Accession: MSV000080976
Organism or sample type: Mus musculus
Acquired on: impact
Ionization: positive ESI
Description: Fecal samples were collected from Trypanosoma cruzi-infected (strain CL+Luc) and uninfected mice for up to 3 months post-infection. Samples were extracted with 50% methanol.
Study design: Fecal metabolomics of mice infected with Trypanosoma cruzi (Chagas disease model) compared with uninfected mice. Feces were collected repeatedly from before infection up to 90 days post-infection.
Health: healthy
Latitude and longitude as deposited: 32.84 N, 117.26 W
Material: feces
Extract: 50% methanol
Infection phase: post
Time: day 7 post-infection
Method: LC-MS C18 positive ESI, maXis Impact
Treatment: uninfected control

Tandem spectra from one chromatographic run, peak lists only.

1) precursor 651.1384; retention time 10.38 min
  117.095	364
  389.253	517
  395.254	429
  409.269	432
  424.275	676
  447.295	532
  453.297	453
  467.312	369
  505.335	418
  649.431	999

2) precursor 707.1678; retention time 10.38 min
  87.050	659
  108.091	739
  117.095	999
  175.138	727
  389.252	858
  505.337	627
  511.338	707
  679.463	659
  687.801	790
  705.502	665

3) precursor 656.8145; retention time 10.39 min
  117.096	762
  389.252	782
  409.270	579
  447.295	825
  477.303	701
  505.337	777
  511.341	599
  653.187	575
  653.437	999
  653.685	665

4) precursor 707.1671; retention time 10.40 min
  115.079	617
  117.096	999
  157.128	732
  175.137	829
  389.255	735
  438.291	576
  447.296	805
  526.348	540
  679.461	588
  705.501	718

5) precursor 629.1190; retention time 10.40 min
  99.085	192
  108.090	173
  117.093	162
  157.127	174
  175.136	231
  447.295	296
  505.335	169
  563.376	233
  621.417	182
  627.416	999

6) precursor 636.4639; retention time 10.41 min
  117.096	871
  373.240	673
  380.250	745
  389.250	693
  402.260	809
  409.267	849
  431.282	999
  447.294	912
  460.304	842
  489.324	845

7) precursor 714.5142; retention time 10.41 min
  117.094	520
  447.297	483
  461.293	493
  658.115	815
  658.447	839
  658.787	468
  692.472	661
  710.982	999
  711.232	877
  711.479	597

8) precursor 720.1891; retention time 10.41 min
  117.095	156
  432.271	145
  505.339	159
  519.333	139
  563.382	127
  716.478	999
  716.814	954
  717.148	873
  717.486	382
  717.816	192

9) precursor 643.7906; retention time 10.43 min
  117.094	316
  447.293	326
  460.304	241
  563.374	247
  640.934	881
  641.185	999
  641.440	950
  641.686	488
  641.931	424
  642.175	391

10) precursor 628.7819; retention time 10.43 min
  108.090	806
  117.094	845
  157.125	559
  175.137	727
  233.177	612
  389.251	999
  447.293	938
  505.339	964
  563.377	582
  621.418	810

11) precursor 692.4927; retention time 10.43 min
  108.091	202
  117.096	237
  157.126	228
  389.252	223
  447.295	212
  679.459	196
  688.721	307
  688.965	999
  689.219	821
  689.465	377

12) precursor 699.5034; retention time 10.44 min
  409.269	593
  410.260	510
  439.277	504
  447.294	616
  468.304	617
  497.322	527
  643.437	583
  643.776	916
  697.205	492
  697.458	999

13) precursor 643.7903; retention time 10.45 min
  117.095	183
  389.253	232
  447.294	237
  505.331	192
  640.936	819
  641.184	889
  641.436	826
  641.688	493
  641.927	817
  642.178	999

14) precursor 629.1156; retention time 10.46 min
  117.094	575
  389.252	727
  409.270	505
  438.288	548
  447.293	999
  467.309	638
  505.335	858
  563.377	521
  621.419	685
  627.417	735

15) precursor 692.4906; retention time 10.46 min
  117.095	375
  157.126	269
  389.253	269
  447.294	302
  563.374	253
  621.421	272
  688.716	263
  688.968	999
  689.218	767
  689.470	414

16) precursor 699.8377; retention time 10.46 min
  117.095	657
  409.266	540
  439.283	817
  447.292	549
  497.324	618
  555.359	536
  643.439	604
  643.769	715
  677.459	678
  697.462	999

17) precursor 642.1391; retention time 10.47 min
  389.255	836
  431.285	776
  433.281	829
  438.289	842
  447.292	837
  505.334	999
  563.378	704
  621.421	725
  638.926	798
  639.432	832

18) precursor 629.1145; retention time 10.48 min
  117.094	696
  389.253	920
  409.267	579
  438.290	648
  447.294	999
  496.330	499
  505.336	830
  563.378	799
  621.416	874
  627.413	576

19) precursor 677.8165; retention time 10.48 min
  115.080	158
  117.095	212
  175.136	169
  389.255	151
  447.295	276
  674.945	615
  675.195	999
  675.448	906
  675.697	468
  675.947	171

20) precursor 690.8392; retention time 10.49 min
  117.095	166
  389.254	130
  447.293	130
  687.462	231
  687.797	300
  688.134	119
  688.467	646
  688.718	999
  688.967	630
  689.218	426

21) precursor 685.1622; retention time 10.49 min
  117.095	640
  175.137	738
  388.249	798
  389.254	710
  438.290	698
  446.287	999
  447.295	726
  475.309	843
  504.327	785
  629.099	613

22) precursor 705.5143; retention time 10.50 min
  389.253	157
  447.296	175
  468.302	184
  621.423	156
  679.466	155
  701.804	594
  702.139	999
  702.470	739
  702.804	273
  703.134	165

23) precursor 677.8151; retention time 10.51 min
  117.094	304
  389.251	285
  438.290	310
  447.291	370
  505.337	370
  674.946	896
  675.196	932
  675.444	999
  675.695	365
  675.949	324

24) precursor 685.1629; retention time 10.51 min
  388.246	590
  389.251	534
  409.268	587
  417.267	534
  438.288	823
  446.287	999
  447.295	921
  475.309	583
  496.329	496
  533.351	500

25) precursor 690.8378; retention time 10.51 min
  447.292	126
  505.331	137
  687.126	143
  687.462	262
  687.798	287
  688.131	157
  688.464	561
  688.715	999
  688.966	742
  689.216	421

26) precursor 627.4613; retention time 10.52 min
  175.136	534
  380.248	515
  389.250	889
  409.269	457
  438.290	715
  447.294	797
  467.312	510
  505.335	871
  563.377	999
  621.418	770

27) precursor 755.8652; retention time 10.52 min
  87.049	831
  117.095	834
  381.239	760
  446.284	824
  701.468	817
  706.810	841
  707.148	999
  709.471	838
  711.463	908
  736.497	777

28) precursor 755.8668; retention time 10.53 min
  117.095	970
  133.090	847
  157.126	785
  460.307	684
  511.334	652
  541.347	639
  677.796	951
  711.719	668
  741.163	999
  753.497	657

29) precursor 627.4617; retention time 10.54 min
  117.095	518
  389.252	911
  409.267	559
  438.288	609
  447.294	999
  496.331	555
  505.336	742
  563.376	804
  621.417	749
  624.428	443

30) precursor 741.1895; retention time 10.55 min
  117.095	560
  447.292	560
  482.314	628
  677.450	726
  692.138	999
  692.477	798
  721.481	579
  737.497	818
  738.151	523
  738.501	677
